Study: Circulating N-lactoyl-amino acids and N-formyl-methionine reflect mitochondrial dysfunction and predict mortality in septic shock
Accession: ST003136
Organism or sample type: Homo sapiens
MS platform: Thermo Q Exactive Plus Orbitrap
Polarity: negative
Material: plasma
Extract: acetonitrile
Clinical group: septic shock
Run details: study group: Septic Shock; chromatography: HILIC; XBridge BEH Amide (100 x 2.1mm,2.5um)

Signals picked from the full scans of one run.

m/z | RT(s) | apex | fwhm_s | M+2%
126.905 | 87 | 2.2e8 | 7 | -
224.062 | 87 | 9.9e6 | 5 | -
197.155 | 87 | 9.0e6 | 5 | -
158.061 | 87 | 5.4e6 | 6 | -
297.244 | 87 | 1.2e6 | 5 | -
380.714 | 88 | 1.5e7 | 5 | -
312.823 | 88 | 3.6e6 | 8 | -
195.139 | 88 | 2.9e6 | 6 | -
344.108 | 88 | 1.5e6 | 7 | -
487.099 | 88 | 1.2e6 | 5 | -
300.109 | 88 | 1.2e6 | 6 | -
73.030 | 88 | 1.0e6 | 89 | -
306.029 | 90 | 2.4e7 | 9 | 4
489.115 | 90 | 7.6e6 | 5 | -
171.139 | 90 | 6.6e6 | 7 | -
115.040 | 90 | 2.3e6 | 7 | -
258.044 | 90 | 2.0e6 | 9 | -
868.607 | 90 | 1.9e6 | 7 | 22
475.195 | 90 | 1.7e6 | 5 | -
866.591 | 90 | 1.1e6 | 6 | -
864.576 | 90 | 1.0e6 | 6 | -
421.224 | 91 | 9.4e6 | 7 | -
840.576 | 91 | 6.0e6 | 7 | -
181.992 | 91 | 2.2e6 | 8 | 4
183.139 | 91 | 1.8e6 | 7 | -
193.123 | 91 | 1.5e6 | 6 | -
331.192 | 91 | 1.4e6 | 7 | -
241.181 | 91 | 1.1e6 | 7 | -
293.176 | 92 | 7.4e6 | 7 | 2
169.123 | 92 | 7.0e6 | 7 | -
844.607 | 92 | 1.9e6 | 7 | 18
748.529 | 92 | 1.3e6 | 6 | -
239.165 | 92 | 1.0e6 | 6 | -
816.577 | 93 | 8.2e6 | 7 | -
818.591 | 93 | 3.7e6 | 7 | 10
766.540 | 93 | 3.3e6 | 5 | 14
738.508 | 93 | 3.0e6 | 5 | 24
762.508 | 93 | 2.5e6 | 5 | -
764.524 | 93 | 2.0e6 | 5 | -
283.109 | 93 | 1.7e6 | 12 | -
336.040 | 94 | 1.8e7 | 6 | 4
445.190 | 94 | 4.1e6 | 7 | 3
157.123 | 94 | 4.0e6 | 6 | -
279.614 | 94 | 3.5e6 | 5 | -
425.255 | 94 | 2.7e6 | 6 | -
385.170 | 94 | 2.5e6 | 7 | 9
799.561 | 94 | 1.2e6 | 7 | -
263.023 | 94 | 1.2e6 | 7 | -
246.075 | 95 | 1.5e7 | 7 | -
232.059 | 95 | 3.4e6 | 7 | -
442.191 | 95 | 1.6e6 | 5 | -
167.108 | 95 | 1.2e6 | 6 | -
215.165 | 95 | 1.2e6 | 6 | -
247.073 | 95 | 1.2e6 | 6 | -
143.108 | 97 | 1.0e7 | 3 | -
165.092 | 97 | 6.7e6 | 5 | -
437.085 | 97 | 3.9e6 | 4 | 8
241.087 | 97 | 2.8e6 | 5 | -
187.134 | 97 | 2.8e6 | 6 | -
213.150 | 97 | 2.5e6 | 6 | -
107.050 | 97 | 2.3e6 | 5 | -
151.040 | 97 | 2.3e6 | 5 | -
98.025 | 97 | 1.6e6 | 7 | -
443.175 | 97 | 1.4e6 | 6 | -
224.906 | 97 | 1.2e6 | 7 | -
885.550 | 97 | 1.1e6 | 4 | -
129.056 | 98 | 7.5e7 | 7 | -
498.290 | 98 | 1.2e7 | 5 | 4
101.061 | 98 | 3.8e6 | 32 | -
205.135 | 98 | 2.4e6 | 5 | -
423.239 | 98 | 2.2e6 | 6 | -
426.214 | 99 | 1.6e6 | 4 | -
580.362 | 100 | 1.6e6 | 6 | -
582.378 | 100 | 1.1e6 | 6 | -
254.623 | 100 | 1.0e6 | 6 | -
554.347 | 101 | 6.1e6 | 6 | 5
578.347 | 101 | 1.9e6 | 6 | -
344.052 | 101 | 1.4e6 | 5 | -
328.162 | 101 | 1.3e6 | 5 | -
287.612 | 101 | 1.2e6 | 6 | -
146.966 | 102 | 1.2e6 | 5 | -
416.157 | 104 | 9.8e6 | 11 | 3
353.161 | 104 | 9.8e6 | 24 | 3
146.966 | 108 | 2.1e6 | 10 | -
115.040 | 114 | 1.6e7 | 18 | 1
406.022 | 116 | 5.0e6 | 10 | 2
254.982 | 117 | 1.8e6 | 8 | 5
343.026 | 118 | 2.3e7 | 36 | -
687.059 | 118 | 2.8e6 | 8 | 4
165.056 | 118 | 2.0e6 | 24 | -
424.951 | 128 | 1.4e7 | 17 | 2
115.004 | 128 | 1.1e6 | 13 | -
78.919 | 129 | 9.5e6 | 8 | -
80.917 | 130 | 1.1e7 | 14 | -
121.030 | 130 | 1.2e6 | 25 | -
422.953 | 131 | 1.5e7 | 17 | -
78.919 | 131 | 9.6e6 | 11 | -
211.073 | 131 | 4.1e6 | 14 | -
433.087 | 131 | 2.2e6 | 17 | 90
151.051 | 135 | 8.0e6 | 16 | 1
107.051 | 135 | 1.3e6 | 27 | -
453.080 | 136 | 1.8e6 | 26 | -
426.055 | 137 | 1.5e6 | 31 | -
461.218 | 137 | 1.0e6 | 34 | 6
101.025 | 138 | 5.0e6 | 27 | -
687.059 | 140 | 3.2e6 | 10 | 4
167.083 | 140 | 1.2e6 | 28 | -
406.022 | 141 | 1.1e6 | 12 | 3
129.019 | 141 | 1.1e6 | 17 | -
131.071 | 149 | 2.2e6 | 22 | -
204.067 | 151 | 3.7e6 | 9 | -
287.612 | 151 | 3.0e6 | 7 | -
267.124 | 151 | 1.8e6 | 10 | -
78.919 | 151 | 1.2e6 | 11 | -
165.042 | 152 | 2.0e7 | 7 | 1
115.040 | 152 | 8.3e6 | 11 | -
87.009 | 152 | 4.4e6 | 4 | -
90.019 | 152 | 3.4e6 | 4 | -
328.162 | 152 | 3.3e6 | 8 | -
157.087 | 153 | 2.1e6 | 13 | -
172.958 | 153 | 1.7e6 | 13 | -
85.005 | 153 | 1.3e6 | 133 | -
229.081 | 153 | 1.1e6 | 12 | -
278.058 | 154 | 2.8e6 | 11 | -
113.024 | 154 | 1.3e6 | 19 | -
213.086 | 154 | 1.3e6 | 10 | -
263.078 | 154 | 1.2e6 | 12 | -
117.056 | 155 | 1.5e7 | 4 | -
288.620 | 155 | 1.3e7 | 12 | -
448.307 | 155 | 8.6e6 | 16 | -
514.284 | 155 | 6.1e6 | 15 | 4
94.981 | 155 | 3.4e6 | 13 | -
75.009 | 155 | 3.3e6 | 15 | -
103.004 | 155 | 2.0e6 | 16 | -
557.122 | 155 | 1.4e6 | 15 | 26
119.017 | 155 | 1.1e6 | 12 | -
232.029 | 155 | 1.0e6 | 13 | -
197.068 | 157 | 6.4e6 | 12 | -
369.156 | 157 | 2.2e6 | 13 | 3
149.028 | 157 | 1.4e6 | 13 | 5
90.019 | 158 | 5.2e7 | 10 | 1
137.036 | 158 | 2.2e6 | 11 | -
269.151 | 158 | 1.6e6 | 13 | -
210.044 | 159 | 1.2e6 | 10 | 6
87.009 | 160 | 5.3e7 | 12 | 1
117.056 | 160 | 2.8e7 | 26 | 1
443.146 | 160 | 8.3e6 | 20 | 4
99.009 | 164 | 1.2e6 | 28 | -
177.023 | 169 | 2.1e6 | 5 | -
151.026 | 178 | 1.8e6 | 12 | 1
216.034 | 181 | 1.3e6 | 16 | 5
141.017 | 185 | 3.0e6 | 96 | -
178.051 | 190 | 1.0e7 | 6 | -
135.031 | 190 | 3.9e6 | 6 | -
269.151 | 190 | 1.3e6 | 7 | -
191.020 | 191 | 5.1e6 | 14 | 2
148.028 | 191 | 4.6e6 | 4 | -
188.035 | 191 | 4.3e6 | 11 | -
557.122 | 191 | 2.9e6 | 11 | 29
126.905 | 191 | 2.6e6 | 39 | -
134.895 | 191 | 2.4e6 | 18 | -
279.039 | 192 | 3.8e7 | 11 | 32
238.049 | 192 | 5.3e6 | 11 | 33
129.019 | 192 | 4.0e6 | 14 | -
243.063 | 193 | 3.7e6 | 11 | 2
112.052 | 194 | 4.5e7 | 12 | -
177.023 | 194 | 8.5e6 | 13 | 5
170.997 | 194 | 2.4e6 | 13 | -
197.068 | 194 | 2.0e6 | 14 | -
178.051 | 196 | 1.5e7 | 8 | 1
255.135 | 196 | 3.7e6 | 18 | -
243.135 | 196 | 1.9e6 | 12 | -
388.010 | 196 | 1.2e6 | 12 | 47
441.131 | 196 | 1.2e6 | 18 | -
186.041 | 196 | 1.0e6 | 13 | -
148.028 | 198 | 1.5e7 | 9 | 36
241.120 | 198 | 6.9e6 | 9 | 1
92.928 | 198 | 5.6e6 | 40 | -
193.062 | 198 | 1.8e6 | 14 | -
279.099 | 198 | 1.2e6 | 14 | -
181.051 | 199 | 2.4e7 | 14 | 1
197.046 | 199 | 1.5e6 | 13 | -
176.039 | 199 | 1.4e6 | 15 | 4
166.018 | 199 | 1.1e6 | 8 | -
281.055 | 201 | 5.6e7 | 11 | 32
245.078 | 203 | 2.2e6 | 11 | -
157.037 | 206 | 5.7e6 | 11 | 1
305.055 | 207 | 5.8e6 | 11 | 30
215.015 | 212 | 1.1e6 | 11 | 38
739.803 | 216 | 1.8e6 | 10 | 31
180.053 | 216 | 1.5e6 | 10 | -
160.842 | 218 | 4.3e6 | 5 | -
162.839 | 218 | 4.1e6 | 5 | -
197.808 | 218 | 3.3e6 | 5 | -
195.811 | 218 | 2.6e6 | 5 | -
243.135 | 218 | 1.7e6 | 6 | -
199.805 | 218 | 1.6e6 | 5 | -
164.836 | 218 | 1.3e6 | 5 | -
241.120 | 219 | 1.1e7 | 6 | 1
263.628 | 219 | 2.1e6 | 7 | -
